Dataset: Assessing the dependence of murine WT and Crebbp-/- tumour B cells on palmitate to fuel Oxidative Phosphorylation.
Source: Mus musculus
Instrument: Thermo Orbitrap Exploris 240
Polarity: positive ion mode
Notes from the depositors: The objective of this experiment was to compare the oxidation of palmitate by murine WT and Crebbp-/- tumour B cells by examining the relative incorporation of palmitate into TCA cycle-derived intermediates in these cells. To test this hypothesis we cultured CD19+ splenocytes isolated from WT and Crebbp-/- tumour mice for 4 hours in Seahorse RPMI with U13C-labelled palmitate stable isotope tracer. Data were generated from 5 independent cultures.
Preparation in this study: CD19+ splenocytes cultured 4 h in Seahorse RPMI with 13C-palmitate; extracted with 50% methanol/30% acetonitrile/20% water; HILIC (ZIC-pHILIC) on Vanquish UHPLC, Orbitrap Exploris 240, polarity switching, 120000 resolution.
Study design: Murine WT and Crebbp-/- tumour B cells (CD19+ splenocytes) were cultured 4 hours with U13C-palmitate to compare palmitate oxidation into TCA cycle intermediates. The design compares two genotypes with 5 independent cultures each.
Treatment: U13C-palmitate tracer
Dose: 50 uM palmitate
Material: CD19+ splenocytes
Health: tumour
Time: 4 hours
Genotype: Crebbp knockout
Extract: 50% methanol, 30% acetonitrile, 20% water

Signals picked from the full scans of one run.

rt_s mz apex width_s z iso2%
359 116.088 1.9e5 5 - -
359 180.102 7.0e4 37 - -
359 149.060 5.4e4 10 - -
359 277.199 5.3e4 10 - -
360 420.332 5.8e4 49 - -
361 371.123 8.9e4 13 - -
361 447.161 8.0e4 41 - -
361 329.165 4.8e5 20 - -
361 416.028 1.7e5 18 - -
361 240.588 6.9e4 7 - -
361 408.368 5.6e4 10 - -
362 116.087 2.0e5 4 - -
362 116.063 1.8e5 12 - -
362 340.123 9.2e4 19 - -
362 506.348 6.3e4 18 - -
363 175.123 8.8e5 8 - -
363 117.068 7.6e5 12 - -
363 498.281 5.2e5 15 1 14
363 330.169 2.2e5 21 - -
363 286.176 8.7e4 13 - -
363 509.110 8.2e4 12 - -
363 195.138 5.3e4 16 - -
364 112.087 1.1e6 8 - -
364 231.134 5.6e5 11 1 11
364 73.075 2.6e5 10 - -
364 160.035 1.3e5 10 - -
364 355.186 1.1e5 18 - -
364 226.992 8.8e4 12 - -
364 343.259 8.1e4 13 - -
364 526.432 7.1e4 44 - -
364 464.191 6.2e4 7 - -
364 216.123 5.7e4 5 - -
365 160.097 3.2e5 20 - -
365 157.097 1.2e5 24 - -
365 226.994 1.1e5 16 - -
365 299.160 7.3e4 51 - -
365 212.143 7.1e4 28 - -
365 445.667 6.8e4 34 - -
366 213.123 2.4e5 194 - -
366 194.048 2.0e5 16 - -
366 74.079 1.2e5 8 - -
366 758.223 8.4e4 10 - -
366 130.159 8.4e4 20 - -
366 128.082 7.9e4 13 - -
366 428.239 6.5e4 20 - -
367 160.133 6.6e5 6 - -
367 309.148 2.7e5 13 - -
367 354.202 2.0e5 14 1 -
367 430.597 1.1e5 15 - -
367 405.136 8.4e4 18 - -
367 332.175 8.2e4 16 - -
367 461.139 8.2e4 12 - -
367 328.156 7.3e4 20 - -
367 123.040 7.0e4 21 - -
367 181.122 7.0e4 12 - -
367 368.600 6.7e4 6 - -
367 494.006 5.5e4 29 - -
367 119.070 5.4e4 7 - -
368 162.114 1.0e5 6 - -
368 138.053 6.8e4 10 - -
368 255.232 5.7e4 24 - -
369 121.087 1.1e6 6 - -
369 331.172 1.9e5 20 - -
369 195.123 8.8e4 7 - -
369 343.187 5.6e4 8 - -
369 281.150 5.4e4 77 - -
370 282.120 4.7e5 11 1 -
370 284.099 6.6e4 7 - -
370 419.316 6.2e4 20 - -
370 298.097 6.0e4 12 - -
370 297.243 5.6e4 24 - -
371 95.061 8.1e5 6 - -
371 190.107 4.2e5 14 - -
371 503.124 9.7e4 11 - -
371 425.363 6.4e4 16 - -
371 142.086 6.1e4 19 - -
371 330.158 5.4e4 19 - -
372 445.165 8.1e5 103 1 -
372 656.253 1.6e5 71 - -
372 401.195 7.4e4 8 - -
372 241.216 6.4e4 31 - -
372 486.281 6.0e4 6 - -
373 163.116 1.1e6 7 - -
373 339.621 2.0e5 86 - -
373 323.175 7.9e4 25 - -
373 123.055 6.8e4 14 - -
373 550.709 5.4e4 8 - -
373 211.169 5.4e4 26 - -
374 182.081 5.0e5 4 - -
374 292.036 2.2e5 15 - -
374 722.017 7.3e4 27 - -
374 226.180 7.1e4 18 - -
374 149.060 6.3e4 9 - -
375 146.081 4.2e5 11 - -
375 315.159 3.6e5 8 1 -
375 720.020 1.5e5 10 - -
375 434.039 1.4e5 15 - -
375 343.006 8.7e4 12 - -
375 294.033 7.9e4 14 - -
375 349.994 7.2e4 11 - -
375 256.166 5.4e4 7 - -
375 337.125 5.3e4 9 - -
375 345.003 5.6e4 9 - -
376 229.122 8.6e4 10 - -
376 212.079 8.1e4 11 - -
376 714.029 6.6e4 12 - -
376 335.128 6.0e4 11 - -
376 316.069 6.0e4 18 - -
376 158.081 6.0e4 13 - -
376 314.179 5.9e4 20 - -
376 871.152 5.8e4 6 - -
376 201.112 5.5e4 14 - -
376 212.113 5.3e4 11 - -
377 162.108 1.5e5 6 - -
377 406.223 5.8e4 16 - -
378 79.008 7.7e4 6 - -
378 192.159 5.4e4 37 - -
379 193.095 1.8e5 10 - -
379 393.169 6.9e4 13 - -
379 313.983 5.3e4 18 - -
380 212.088 7.5e5 15 - -
380 212.090 7.0e5 11 - -
380 186.124 7.0e5 60 - -
380 204.123 6.8e5 4 - -
380 168.069 2.0e5 6 - -
380 212.139 1.3e5 18 - -
380 212.110 1.2e5 9 - -
380 212.053 1.0e5 10 - -
380 421.200 8.4e4 7 - -
380 113.107 6.5e4 12 - -
380 199.169 6.3e4 18 - -
380 570.458 6.1e4 9 - -
380 394.047 5.4e4 13 - -
382 146.118 2.9e5 8 - -
382 181.037 1.7e5 8 - -
382 212.138 8.8e4 24 - -
382 147.044 7.8e4 11 - -
382 78.786 5.5e4 10 - -
383 103.087 6.5e5 5 - -
383 98.071 4.0e5 6 - -
383 101.071 1.8e5 5 - -
384 79.230 1.9e5 8 - -
384 226.045 5.4e4 10 - -
385 194.085 9.5e5 6 - -
385 165.055 7.6e5 10 1 -
385 333.169 2.8e5 11 1 -
385 79.008 1.8e5 6 - -
385 195.123 6.2e4 12 - -
386 136.076 1.8e5 12 - -
386 212.106 1.1e5 30 - -
386 151.131 6.8e4 27 - -
387 212.090 4.7e5 9 - -
387 79.452 2.3e5 7 - -
387 119.070 6.9e4 11 - -
387 123.044 6.0e4 13 - -
388 162.109 7.7e5 10 1 -
388 213.101 1.6e5 18 - -
388 85.029 6.3e4 12 - -
389 122.097 5.3e5 79 - -
389 226.159 6.1e4 56 - -
389 215.158 5.8e4 94 - -
390 162.107 8.9e5 6 1 -
390 163.110 4.4e5 11 - -
390 163.118 3.0e5 9 - -
390 162.119 2.4e5 9 - -
390 162.142 1.3e5 10 - -
390 79.895 6.0e4 10 - -
391 162.116 8.9e5 8 1 82
391 162.108 8.4e5 11 1 -
391 786.165 1.4e5 9 - -
391 163.119 9.0e4 6 - -
391 686.202 5.8e4 24 - -
392 146.118 9.0e5 7 - -
392 79.452 3.8e5 5 - -
392 79.674 2.0e5 8 - -
392 877.070 1.0e5 19 - -
392 212.143 7.0e4 22 - -
393 103.039 7.9e5 11 1 -
393 102.091 2.6e5 13 - -
393 313.546 1.1e5 3 - -
393 553.558 8.2e4 11 - -
393 123.100 6.8e4 9 - -
394 181.038 4.8e5 10 - -
394 118.123 2.1e5 11 - -
394 185.129 9.6e4 15 - -
394 156.984 7.2e4 27 - -
394 468.390 7.1e4 8 - -
394 712.567 6.6e4 10 - -
394 552.559 6.4e4 18 - -
394 163.133 6.0e4 8 - -
394 526.432 5.4e4 6 - -
395 79.230 5.4e5 9 - -
395 198.089 3.0e5 6 - -
395 204.123 9.3e4 6 - -
396 79.674 2.7e5 4 - -
396 78.786 2.5e5 9 - -
396 664.058 1.8e5 15 - -
396 389.057 1.7e5 12 - -
396 474.552 8.2e4 16 - -
396 713.566 6.1e4 26 - -
397 79.008 5.0e5 11 - -
397 101.060 2.8e5 9 - -
397 713.100 8.3e4 11 - -
397 182.190 8.3e4 24 - -
397 161.130 7.3e4 9 - -
397 819.074 7.2e4 6 - -
397 500.055 6.6e4 10 - -
397 78.564 5.7e4 11 - -
397 722.053 5.5e4 18 - -
398 79.452 5.0e5 6 - -
398 447.052 3.5e5 15 - -
398 873.076 2.4e5 18 - -
398 337.051 1.7e5 15 - -
398 416.557 1.4e5 8 - -
398 213.016 1.5e5 6 - -
398 367.547 7.9e4 7 - -
398 654.073 6.6e4 8 - -
399 419.552 3.3e5 14 - -
399 603.066 1.6e5 15 - -
399 183.035 9.1e4 13 - -
399 291.038 7.8e4 10 - -
399 394.047 6.6e4 42 - -
399 314.544 6.6e4 11 - -
400 283.050 1.1e6 14 - -
400 499.057 4.7e5 15 - -
400 660.064 3.8e5 15 1 71
400 606.062 3.6e5 12 - -
400 418.554 3.4e5 11 - -
400 497.060 3.4e5 12 - -
400 339.048 3.0e5 15 - -
400 550.063 2.7e5 14 - -
400 723.053 2.5e5 12 - -
400 442.060 2.5e5 13 - -
400 344.042 2.4e5 16 - -
400 420.551 2.2e5 16 - -
400 232.044 1.6e5 16 - -
400 472.555 1.4e5 11 - -
400 443.058 1.4e5 8 - -
400 870.080 1.1e5 11 - -
400 549.065 9.5e4 13 - -
400 878.068 9.2e4 5 - -
400 715.023 8.5e4 10 - -
400 715.032 8.2e4 6 - -
400 666.056 7.7e4 17 - -
400 363.553 6.7e4 8 - -
400 178.041 6.0e4 7 - -
400 551.560 5.7e4 12 - -
400 869.081 5.7e4 4 - -
401 287.044 1.1e6 15 - -
401 342.044 1.0e6 17 - -
401 446.054 1.0e6 16 - -
401 721.056 8.8e5 16 - -
401 716.061 7.9e5 17 - -
401 181.038 7.9e5 8 - -
401 79.230 7.2e5 8 - -
401 448.051 6.3e5 16 1 34
401 553.059 6.2e5 18 - -
401 79.008 6.0e5 6 - -
401 79.452 5.8e5 6 - -
401 554.057 5.0e5 15 1 42
401 147.092 4.9e5 28 - -
401 551.062 4.6e5 14 - -
401 445.055 4.5e5 13 - -
401 605.063 4.4e5 12 - -
401 607.060 4.2e5 16 1 62
401 289.041 3.8e5 14 - -
401 393.051 3.5e5 13 - -
401 658.067 3.5e5 14 - -
401 501.054 3.4e5 15 - -
401 79.674 3.3e5 7 - -
401 391.054 3.2e5 13 - -
401 874.074 3.2e5 8 1 62
401 78.786 3.1e5 7 - -
401 872.077 2.1e5 16 - -
401 656.070 2.1e5 12 - -
401 604.065 2.0e5 11 - -
401 364.552 1.8e5 5 - -
401 166.053 1.7e5 12 - -
401 503.051 1.6e5 12 - -
401 311.548 1.4e5 7 - -
401 471.557 1.4e5 16 - -
401 79.896 1.3e5 13 - -
401 495.063 1.3e5 15 - -
401 230.047 1.3e5 11 - -
401 341.045 1.3e5 15 - -
401 312.547 1.2e5 11 - -
401 392.052 1.1e5 10 - -
401 234.041 1.0e5 11 - -
401 715.104 7.7e4 10 - -
401 310.550 7.6e4 17 - -
401 78.564 7.4e4 5 - -
401 821.071 6.6e4 16 - -
401 874.573 5.3e4 11 - -
402 444.057 7.9e5 17 - -
402 175.123 7.5e5 20 - -
402 552.060 7.0e5 15 - -
402 417.555 2.3e5 16 - -
402 871.079 1.9e5 17 - -
402 395.048 1.7e5 16 - -
402 365.550 1.5e5 11 - -
402 421.549 1.2e5 15 1 -
402 473.554 1.2e5 13 - -
402 366.549 1.1e5 14 - -
402 232.118 9.6e4 33 - -
402 714.565 8.5e4 17 - -
402 611.055 8.3e4 14 - -
402 397.045 5.7e4 16 - -
404 192.138 3.2e5 22 1 -
404 482.405 5.6e4 67 - -
406 247.058 2.5e5 7 - -
407 304.087 1.6e5 7 - -
407 101.071 1.4e5 4 - -
407 287.060 8.0e4 6 - -
407 722.017 7.6e4 6 - -
407 181.122 6.2e4 66 - -
407 480.128 5.7e4 6 - -
408 718.023 1.8e5 7 - -
408 716.026 1.5e5 6 - -
408 229.122 1.0e5 5 - -
408 183.086 9.2e4 6 - -
408 244.118 7.7e4 38 - -
408 343.006 6.9e4 7 - -
408 345.003 6.5e4 6 - -
408 269.040 6.4e4 6 - -
408 290.002 5.5e4 7 - -
409 205.068 1.0e6 6 1 3
409 95.061 6.5e5 6 - -
409 309.042 1.6e5 7 - -
409 714.029 6.6e4 7 - -
409 335.128 5.5e4 6 - -
410 292.036 2.7e5 14 1 43
410 520.130 1.0e5 7 - -
410 416.156 9.9e4 6 - -
410 598.108 5.9e4 6 - -
411 212.088 5.4e5 26 - -
411 212.080 9.6e4 10 - -
411 344.091 8.7e4 7 - -
411 212.111 7.6e4 11 - -
411 257.150 3.2e5 148 - -
411 313.176 2.8e5 59 1 -
411 247.129 2.1e5 9 - -
411 505.120 6.0e4 21 - -
411 275.135 5.9e4 13 - -
412 239.139 8.2e5 48 1 -
412 503.124 1.5e5 13 - -
412 474.144 7.6e4 11 - -
412 385.197 7.6e4 53 - -
412 401.195 6.9e4 14 - -
413 333.169 2.4e5 28 - -
413 349.995 7.4e4 11 - -
413 330.264 5.4e4 22 - -
414 122.096 4.2e5 7 - -
415 383.218 5.6e5 96 1 -
415 180.087 2.4e5 10 - -
415 228.123 1.2e5 46 - -
415 226.992 1.2e5 5 - -
415 318.155 5.6e4 20 - -
416 400.244 7.3e5 145 - -
416 190.107 4.7e5 14 1 -
416 385.129 4.6e5 10 1 -
416 596.217 3.9e5 10 1 10
416 402.144 7.8e4 34 - -
416 366.211 6.9e4 15 - -
416 419.316 6.0e4 15 - -
416 185.056 5.9e4 8 - -
416 515.988 5.5e4 14 - -
417 95.061 9.3e5 15 - -
417 391.284 1.1e5 62 - -
417 128.071 6.1e4 33 - -
417 315.123 5.9e4 45 - -
418 627.116 7.8e4 30 - -
419 645.127 6.1e4 23 - -
420 342.202 8.7e4 19 - -
420 445.667 8.0e4 27 - -
421 146.118 7.7e5 4 - -
421 190.107 5.2e5 5 - -
421 226.107 6.4e4 59 - -
421 610.330 6.1e4 5 3 -
421 637.136 5.8e4 32 - -
422 90.055 1.8e5 10 - -
422 275.091 1.2e5 21 - -
422 168.077 1.1e5 9 - -
422 434.039 9.3e4 33 - -
422 560.162 8.3e4 24 - -
422 213.148 7.0e4 45 - -
422 274.057 6.1e4 11 - -
422 212.075 6.1e4 43 - -
422 199.169 5.5e4 52 - -
423 316.162 1.6e5 33 - -
423 139.018 9.4e4 17 - -
423 291.069 8.8e4 15 - -
423 384.150 7.0e4 9 - -
424 290.123 1.7e5 60 - -
424 406.132 1.4e5 21 - -
424 212.034 5.4e4 9 - -
424 120.066 7.8e5 4 - -
424 104.069 2.0e5 4 - -
424 353.207 8.6e4 69 - -
424 340.123 8.2e4 29 - -
424 248.113 6.5e4 11 - -
